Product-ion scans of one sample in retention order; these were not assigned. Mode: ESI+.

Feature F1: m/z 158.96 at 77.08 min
mz,intensity
90.9766,100
114.0401,26
115.1231,16
132.0507,8
141.1101,4
119.9948,3
106.0324,3
155.8882,3
97.9259,3
104.1060,3
123.9963,3
63.0838,3
106.8740,3
152.8704,3
106.0148,3
103.9837,3
151.9259,2

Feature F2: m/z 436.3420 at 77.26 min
mz,intensity
369.1988,100
301.2115,41
337.2316,19
418.3257,7
336.2282,6
227.1948,6
226.1913,5
369.2349,3
338.2344,3
288.9219,2
210.1683,2
209.1649,2
419.3293,2
210.1488,2
368.8808,2
211.1522,1
436.3361,1

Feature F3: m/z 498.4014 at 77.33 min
mz,intensity
431.1696,100
430.9144,27
362.9266,22
226.9516,6
431.2038,4
301.2115,3
430.8487,3
430.8706,1

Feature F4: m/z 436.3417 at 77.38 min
mz,intensity
336.2280,100
337.2314,53
226.1914,51
417.3223,30
418.3255,26
209.1649,22
210.1488,18
227.1948,15
418.1088,12
436.3355,6
210.1681,6
391.0617,5
335.2439,5
228.1594,4
211.1522,4
309.2535,3
326.2804,3
417.1066,2
182.1540,2
410.0475,2
229.1631,2
308.2691,1

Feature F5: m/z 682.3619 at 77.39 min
mz,intensity
637.3054,100
663.5073,20
581.2428,8
664.5099,6
638.3097,3
437.3395,3
436.3365,3
435.3331,1

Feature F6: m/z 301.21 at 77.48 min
mz,intensity
254.8995,100
301.2114,57
232.9047,26
250.9156,22
232.9794,5
250.1540,3
233.9052,3
193.1386,3
251.9162,2
282.8753,1
272.8986,1
291.8809,1
214.1441,1
168.2196,1
199.9779,1
216.8670,1
125.9924,1
81.9867,1
87.9284,1
93.9776,1
175.1475,1

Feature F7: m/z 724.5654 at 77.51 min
mz,intensity
657.0474,100
656.8090,32
309.2794,23
657.1410,14
588.8193,14
679.4125,10
524.1222,5
705.7858,5
391.1144,5
336.8137,4
185.8836,4
580.8695,4
464.0879,4
411.9637,4
696.6738,4
442.3052,4
225.2559,4
586.2400,4
273.6952,4
469.5536,4

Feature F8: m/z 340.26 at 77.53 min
mz,intensity
276.7278,100
331.2542,64
210.1490,25
277.2296,17
227.1755,16
331.7557,12
228.1594,5
267.7228,3
322.0352,3
209.1649,2
211.1522,2
322.2484,2
304.3084,1
322.3197,1

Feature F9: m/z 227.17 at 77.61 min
mz,intensity
158.9640,100
90.9766,28
209.1649,16

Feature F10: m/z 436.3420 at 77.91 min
mz,intensity
336.2281,100
337.2314,61
226.1914,51
417.3222,30
418.3257,24
209.1648,22
210.1489,19
227.1948,16
418.1091,11
210.1681,7
335.2443,5
211.1522,4
228.1592,4
391.0617,4
309.2535,3
326.2801,3
417.1058,2
229.1625,2
325.2951,2
182.1537,2
410.0479,1
308.2704,1

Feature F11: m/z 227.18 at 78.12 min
mz,intensity
158.9641,100
90.9767,27
209.1651,13

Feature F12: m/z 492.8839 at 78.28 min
mz,intensity
424.8970,100
356.9096,18
288.9218,12
425.2617,1

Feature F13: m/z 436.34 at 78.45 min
mz,intensity
336.2281,100
337.2315,72
226.1914,59
418.3258,37
417.3223,30
209.1649,27
210.1489,22
227.1948,22
418.1089,17
210.1682,8
211.1523,8
391.0622,7
436.3347,5
326.2802,5
335.2446,5
228.1592,4
410.0508,3
368.1854,2
309.2527,2
391.3435,2
182.1538,2
318.2170,2

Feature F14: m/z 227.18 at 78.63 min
mz,intensity
158.9638,100
90.9765,27
209.1647,11

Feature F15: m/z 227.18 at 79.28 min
mz,intensity
158.9641,100
209.1650,39
90.9766,25
100.1121,3

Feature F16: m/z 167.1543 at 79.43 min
mz,intensity
167.1543,100
122.0964,15
139.1229,11
126.1277,6
150.1277,3
124.1121,2
152.1306,1
57.8902,1
99.9970,1
56.9984,1
117.0599,1
61.9763,1
55.9952,1
125.0165,1

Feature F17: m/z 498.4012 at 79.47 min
mz,intensity
430.8671,100
430.9138,55
362.9265,39
226.9511,14
362.8780,11
390.0604,6
431.8697,6
391.0606,6
430.7567,5
481.0999,5
481.3411,5
454.0482,4
294.8904,4
484.1060,3
476.8098,3
354.2403,3
228.2710,3
454.0763,3
318.2489,3
211.9916,3
440.4585,3
480.2348,3

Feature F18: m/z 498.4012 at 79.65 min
mz,intensity
430.8664,100
390.0588,44
430.9124,24
480.1163,24
362.9262,24
453.0692,23
453.3432,14
454.0245,12
409.9828,9
454.0742,9
391.0591,8
472.0636,8
441.8152,8
135.9993,7
213.9736,7
412.1855,7
368.3318,7
355.3667,6
425.6789,6
455.0814,6
425.9085,6
237.1401,6

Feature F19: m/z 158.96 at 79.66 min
mz,intensity
90.9766,100
140.1071,12
141.1104,10
115.1228,7
84.0987,4
73.0348,4
105.1048,4
140.9877,4
50.9038,4
96.0274,4
123.0893,4
118.9936,4
72.9044,4
80.8726,3

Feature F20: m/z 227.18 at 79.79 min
mz,intensity
209.1648,100
158.9640,65
90.9766,17
100.1120,7
117.1386,2

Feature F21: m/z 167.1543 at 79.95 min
mz,intensity
167.1544,100
122.0965,12
139.1230,11
126.1279,5
150.1279,3
124.1123,1
98.0965,1
59.0522,1
62.9407,1
153.1644,1
155.1503,1
107.0220,1
130.1252,1
104.9787,1
62.9312,1
55.9711,1

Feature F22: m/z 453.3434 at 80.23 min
mz,intensity
435.3332,100
436.3365,51
209.1650,36
336.2282,22
226.1914,11
453.3437,7
210.1490,7
337.2316,6
417.3225,6
210.1682,5
326.2804,3
343.3068,2
418.3259,2
335.2444,2
228.1595,2
227.1950,2
211.1520,1

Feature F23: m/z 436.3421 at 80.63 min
mz,intensity
336.2282,100
337.2316,89
226.1915,55
418.3258,38
417.3224,27
227.1949,26
209.1650,25
210.1490,20
210.1683,10
211.1521,8
418.1092,7
436.3365,5
335.2438,5
228.1593,4
309.2535,3
182.1540,3
326.2808,3
391.0610,3
310.2575,2
229.1629,2
325.2968,2
192.1386,2

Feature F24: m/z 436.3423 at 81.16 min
mz,intensity
337.2317,100
336.2281,82
418.3257,45
226.1914,45
227.1950,33
209.1650,25
417.3224,20
210.1489,18
210.1682,11
211.1526,7
228.1597,4
326.2802,4
335.2436,4
391.2833,3
375.8378,3
418.1071,3
309.2537,3
389.8539,3
322.9147,2
281.2284,2
367.3517,2
122.0443,2

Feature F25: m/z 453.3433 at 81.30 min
mz,intensity
435.3330,100
436.3363,82
209.1649,40
336.2280,25
226.1913,12
210.1488,8
453.3433,8
337.2313,7
210.1681,6
417.3225,6
326.2802,3
418.3256,3
227.1949,2
343.3065,2
335.2439,2
228.1595,2
211.1521,2
308.2690,1

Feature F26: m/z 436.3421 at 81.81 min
mz,intensity
337.2317,100
336.2284,50
418.3260,47
227.1947,33
226.1916,32
209.1649,19
391.2844,18
210.1684,15
211.1522,12
210.1490,11
337.9745,8
375.8371,8
417.3201,7
392.8411,7
436.3394,6
173.0447,4
298.8577,4
414.6784,4
277.1687,4
199.7963,4
411.6648,4
199.0075,3

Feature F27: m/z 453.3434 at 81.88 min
mz,intensity
436.3363,100
435.3331,92
209.1649,34
336.2280,20
226.1914,10
453.3435,8
210.1488,7
337.2314,6
210.1681,6
417.3224,4
418.3258,2
227.1948,2
326.2799,2
343.3064,2
335.2439,2
228.1596,2
211.1523,1
344.3105,1

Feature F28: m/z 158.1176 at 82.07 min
mz,intensity
140.1070,100
114.0914,42
113.0597,13
106.9920,6
116.9763,4
96.9608,3
112.1121,3
114.9713,2
99.0803,2
88.9423,1
53.9525,1
79.1044,1
87.0365,1

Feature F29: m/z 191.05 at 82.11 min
mz,intensity
129.9587,100
144.9822,96
145.9900,58
116.9872,44
175.0487,22
119.0028,18
175.9642,18
146.9977,14
162.9927,10
162.9561,10
98.9765,8
145.0269,7
147.9688,4
163.0377,3
164.0009,3
126.9713,3
119.0116,3
136.0058,2
173.8427,2
178.1068,2
164.9058,2
132.0113,2

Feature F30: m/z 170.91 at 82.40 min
mz,intensity
152.9033,100
121.0869,55
80.0895,49
65.9049,48
140.9208,47
128.1331,47
110.9122,45
58.9382,45
74.9776,45
50.9703,45
58.0349,44
55.0269,44
126.0141,42
70.9331,42
62.9465,40
66.9700,39

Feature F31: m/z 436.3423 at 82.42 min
mz,intensity
337.2318,100
391.2841,59
418.3260,37
336.2283,29
226.1913,26
227.1951,25
337.9719,14
209.1648,13
375.8371,11
210.1682,10
210.1493,9
389.8508,7
392.8394,7
211.1520,7
272.2672,4
356.1322,4
429.4633,4
312.3238,4
425.7330,4
269.1252,4
249.8540,4
234.2132,4

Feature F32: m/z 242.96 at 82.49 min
mz,intensity
196.9535,100
227.9356,31
181.9300,26
225.0646,20
187.0376,19
197.0582,17
214.9640,16
197.9613,11
198.9691,11
225.9776,9
169.0268,8
197.0328,6
224.9929,5
215.0694,3
214.9272,3
226.1433,2
238.9724,2
215.9117,2
136.0058,2
201.9566,1
169.9059,1
81.9159,1

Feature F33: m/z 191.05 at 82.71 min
mz,intensity
129.9586,100
144.9822,98
145.9899,60
116.9872,46
175.0488,21
175.9641,18
119.0029,17
146.9977,15
162.9925,11
162.9561,8
98.9767,5
145.0270,5
126.9719,4
163.0379,3
164.0002,3
147.9695,3
130.9667,2
126.9829,2
128.9880,2
148.9787,2
103.9456,2
128.0665,2

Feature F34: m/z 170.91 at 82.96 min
mz,intensity
152.9040,100
162.8381,39
88.9426,39
105.9514,37
154.9754,36
154.1850,36
103.9734,35
83.8692,34
61.8976,34
53.0108,33
63.0090,33
56.9456,33
117.9449,32
71.8839,30

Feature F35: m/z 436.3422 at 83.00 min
mz,intensity
391.2844,100
337.2314,91
336.2278,62
418.3255,40
226.1915,34
227.1954,26
375.8366,23
337.9717,17
209.1648,15
210.1486,15
347.8426,13
210.1687,13
324.9137,11
120.0235,9
392.8383,8
345.6768,8
246.7522,7
243.7474,7
181.1217,6
256.8383,6
133.0834,6
204.8661,6

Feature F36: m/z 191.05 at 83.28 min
mz,intensity
129.9587,100
144.9822,92
116.9872,45
145.9900,38
119.0029,19
175.9642,18
146.9979,15
175.0489,14
162.9562,10
162.9929,10
98.9766,6
147.9693,4
126.9713,3
145.0269,3
164.0005,2
130.9664,2
126.9829,2
163.0376,2
128.9983,2
116.9511,2
105.1173,2
100.9925,1

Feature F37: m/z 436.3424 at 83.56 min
mz,intensity
391.2842,100
337.2315,50
418.3257,30
337.9734,24
375.8369,19
226.1911,19
336.2286,15
227.1948,15
389.8534,13
392.8383,12
120.0238,8
224.2325,7
147.0067,7
395.8134,7
306.2525,6
280.9564,6
183.0672,6
240.9487,6
270.0214,6
271.7297,6
191.1228,6
141.0740,6

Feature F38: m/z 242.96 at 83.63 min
mz,intensity
196.9536,100
227.9356,28
181.9301,28
187.0376,18
214.9642,16
225.0646,16
197.0584,15
225.9774,11
197.9613,10
198.9693,9
169.0271,6
197.0329,6
224.9931,4
193.1384,3
120.0234,2
238.9731,2
214.9269,2
215.0688,2
199.9413,1
215.9132,1
182.9122,1

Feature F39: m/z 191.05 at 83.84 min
mz,intensity
129.9587,100
144.9821,99
116.9872,49
145.9899,28
119.0029,21
146.9978,16
175.9640,16
175.0488,16
162.9926,12
98.9765,9
162.9562,8
100.9922,5
126.9826,4
145.0266,4
163.0379,4
130.9663,3
147.9689,3
126.9717,3
128.9986,2
164.0013,2
84.9606,2
128.9868,1

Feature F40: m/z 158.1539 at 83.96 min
mz,intensity
140.1070,100
114.0914,34
158.1540,17
113.0597,8
116.1072,6
96.9610,5
116.9762,5
106.9919,4
120.0228,2
89.0241,2
137.0968,1
130.1675,1
129.0031,1
68.0516,1
58.9097,1
116.0132,1

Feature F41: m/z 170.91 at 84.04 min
mz,intensity
152.9034,100
136.0053,44
129.9585,42
63.8862,31
147.9549,31
62.0345,28
111.0132,27
91.8687,27
121.9698,27
69.8969,26
122.0100,25
57.0578,25

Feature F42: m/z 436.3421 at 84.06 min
mz,intensity
391.2847,100
337.2314,31
337.9724,22
375.8368,16
418.3262,13
336.2286,13
210.1673,10
226.1918,8
327.9779,7
238.8894,6
329.3035,6
180.1705,6
346.9903,6
243.1454,6
221.1242,6
192.1624,6
412.1708,5
126.0154,5
269.0060,5
110.0777,5

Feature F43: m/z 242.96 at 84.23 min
mz,intensity
196.9535,100
181.9301,30
227.9355,26
225.0645,19
187.0377,19
197.0583,16
214.9642,14
225.9774,10
198.9689,10
197.0328,8
169.0268,7
197.9613,7
224.9933,5
214.9278,3
215.0688,3
238.9730,3
197.9014,3
215.9118,1
120.0232,1
199.9411,1
226.1445,1
225.1591,1

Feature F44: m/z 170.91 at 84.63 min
mz,intensity
152.9035,100
130.0500,49
120.8540,48
127.8705,42
146.1249,41
149.9616,41
106.0894,41
161.9063,39
108.0428,39
159.0341,37
157.9589,37
50.9788,36
160.0921,35
59.9996,34

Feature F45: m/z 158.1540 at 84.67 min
mz,intensity
140.1071,100
114.0914,37
113.0598,12
158.1540,8
96.9610,5
116.9762,4
106.9921,4
112.1120,2
112.0759,1
87.0916,1
56.0092,1
66.9710,1
83.8837,1
50.9641,1
57.9542,1
90.9288,1

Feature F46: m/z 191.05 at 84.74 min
mz,intensity
129.9586,100
144.9821,90
116.9872,44
145.9899,34
119.0028,21
175.9642,17
175.0489,15
146.9978,14
162.9927,9
162.9564,9
98.9765,9
145.0269,5
126.9715,4
147.9690,3
163.0378,2
126.9829,2
183.0384,2
100.9921,2
85.9685,2
128.9982,2
181.9608,1
96.9347,1

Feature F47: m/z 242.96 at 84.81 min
mz,intensity
196.9535,100
181.9301,28
227.9355,24
187.0376,17
225.0646,16
214.9642,13
197.0583,10
225.9775,10
197.9612,9
198.9692,9
169.0271,7
197.0327,6
224.9933,5
214.9284,3
215.9112,3
238.9732,2
215.0695,2
197.9017,2
193.1388,2
224.9574,1
199.9415,1
153.9103,1

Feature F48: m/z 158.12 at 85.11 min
mz,intensity
140.1070,100
114.0913,38
113.0598,10
96.9609,6
106.9920,6
116.9762,5
112.1122,2
153.9301,2
133.9600,1
122.0055,1
141.1700,1
147.1395,1
70.9993,1
80.0464,1
91.0017,1
79.9993,1
120.0765,1
86.9365,1
95.0944,1

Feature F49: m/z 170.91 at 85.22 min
mz,intensity
152.9034,100
120.0236,39
103.9333,36
136.1639,36
82.9996,35
161.9613,34
98.0799,32
63.0140,32
80.9339,31
123.8576,31
122.9147,30
140.0153,29

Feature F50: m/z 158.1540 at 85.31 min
mz,intensity
140.1070,100
114.0914,41
96.9609,13
158.1541,10
113.0598,9
106.9919,8
116.9763,6
128.9505,3
114.9716,3
124.9672,3
116.1072,2
94.9034,2
84.1093,2
72.9142,2
141.8138,2
69.0404,2
104.9968,2
69.0232,2
61.9564,1

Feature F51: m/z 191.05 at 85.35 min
mz,intensity
129.9587,100
144.9822,81
116.9872,42
145.9899,40
175.0489,18
175.9642,17
119.0029,17
162.9928,13
146.9977,12
162.9564,7
98.9764,6
126.9717,4
145.0268,4
100.9923,4
163.0379,3
130.9659,3
147.9693,3
128.9984,3
126.9828,2
147.0424,2
136.0049,2
85.9686,2

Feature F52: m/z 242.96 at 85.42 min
mz,intensity
196.9536,100
181.9301,30
227.9356,28
225.0645,17
214.9644,16
187.0377,16
197.0582,12
197.9614,11
198.9691,11
169.0271,10
225.9773,9
197.0331,7
224.9935,6
193.1385,4
215.0682,2
214.9272,2
197.9006,2
238.9709,2
136.0058,2
199.9406,2
182.9488,1
84.9963,1

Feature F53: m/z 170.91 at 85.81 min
mz,intensity
152.9036,100
136.0043,38
85.0347,37
115.1443,36
80.0823,33
150.0155,33
127.8677,32
70.9290,31
115.0987,31
131.0527,28

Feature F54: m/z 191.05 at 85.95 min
mz,intensity
129.9586,100
144.9821,89
116.9872,45
145.9899,30
119.0028,24
175.0488,22
175.9642,21
146.9977,13
162.9925,12
98.9765,9
162.9563,8
163.0379,4
126.9716,4
147.9694,4
145.0266,3
85.9686,2
128.9986,2
130.9663,2
159.9524,2
100.8864,2
57.0642,2
99.9479,1

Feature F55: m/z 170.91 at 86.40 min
mz,intensity
152.9033,100
75.9755,55
136.0058,54
160.8503,54
85.1022,49
130.1488,46
55.9959,43
66.0278,42
53.0749,42
50.9081,40
55.0685,37
50.0194,35

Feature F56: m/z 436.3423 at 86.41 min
mz,intensity
391.2845,100
337.9713,15
337.2322,15
392.8392,13
418.3256,9
324.9131,9
315.2067,8
417.9188,8
336.2286,7
375.8362,7
131.9980,7
248.0697,6
317.2820,6
228.8851,6
402.6965,6
197.8121,6
221.2565,6

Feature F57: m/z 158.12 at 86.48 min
mz,intensity
140.1070,100
114.0914,36
96.9609,13
113.0597,10
116.9763,7
106.9921,6
114.9714,4
120.0232,3
124.9670,2
148.1575,2
124.8283,2
92.1172,2
86.0500,2
61.0838,2
95.1264,1

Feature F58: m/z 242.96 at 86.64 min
mz,intensity
196.9535,100
181.9301,29
227.9355,24
187.0377,15
214.9642,15
225.0644,14
197.0584,12
225.9774,11
198.9692,10
197.9614,9
169.0271,6
224.9934,6
197.0329,5
193.1384,3
214.9278,3
197.9007,2
238.9724,2
226.1437,2
167.0049,1
77.0061,1
174.8703,1
164.1810,1

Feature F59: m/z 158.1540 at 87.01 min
mz,intensity
140.1071,100
114.0914,37
158.1540,23
113.0598,9
106.9920,6
116.1069,5
116.9764,4
112.0762,2
81.1040,2
96.9611,2
120.1532,2
107.0753,1
122.0149,1
115.1556,1
102.9666,1
140.8866,1

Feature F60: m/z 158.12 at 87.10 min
mz,intensity
140.1070,100
114.0913,35
113.0598,12
106.9918,6
116.9763,5
116.1070,3
96.9607,2
112.1123,2
112.0765,2
142.8187,2
151.0391,2
85.9657,2
113.9102,1
116.9309,1
142.9830,1
144.8307,1
128.8626,1

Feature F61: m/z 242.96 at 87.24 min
mz,intensity
196.9535,100
181.9300,26
227.9355,26
187.0376,15
214.9641,14
197.9613,14
225.0645,12
197.0582,10
198.9692,9
225.9773,8
169.0273,7
197.0329,5
224.9934,5
193.1386,3
214.9292,2
110.0394,2
218.8996,2
143.9708,2
64.9722,2
142.1697,2
120.0786,2
90.1047,2

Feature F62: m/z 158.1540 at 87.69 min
mz,intensity
140.1071,100
114.0914,40
96.9609,18
158.1540,10
113.0596,9
106.9922,8
114.9713,5
116.9765,5
128.9511,3
72.0811,2
111.0878,2
125.1012,2
124.8703,2
115.9737,2
86.1158,2
126.8338,2
60.0188,2

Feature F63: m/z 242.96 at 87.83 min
mz,intensity
196.9535,100
181.9301,29
227.9355,24
187.0377,14
225.0646,13
214.9641,12
197.0584,10
198.9691,10
225.9773,10
197.9614,9
169.0270,5
224.9932,4
197.0329,4
226.1443,2
238.9716,2
193.1390,2
199.9409,2
183.0617,1
161.1008,1
65.8962,1
158.1285,1
55.0080,1

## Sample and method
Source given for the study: environmental samples
Mass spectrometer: LTQ Orbitrap Velos Pro
Health: hydraulic fracturing unimpacted
Setting: East Elk stream
Microcosm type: abiotic
Time: day 28
Material: stream water
Treatment: DBNPA biocide
Study: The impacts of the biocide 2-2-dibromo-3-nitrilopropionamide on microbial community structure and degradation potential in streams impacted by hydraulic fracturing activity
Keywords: DBNPA, small molecule, bromine, stream water, fracking, metabolite
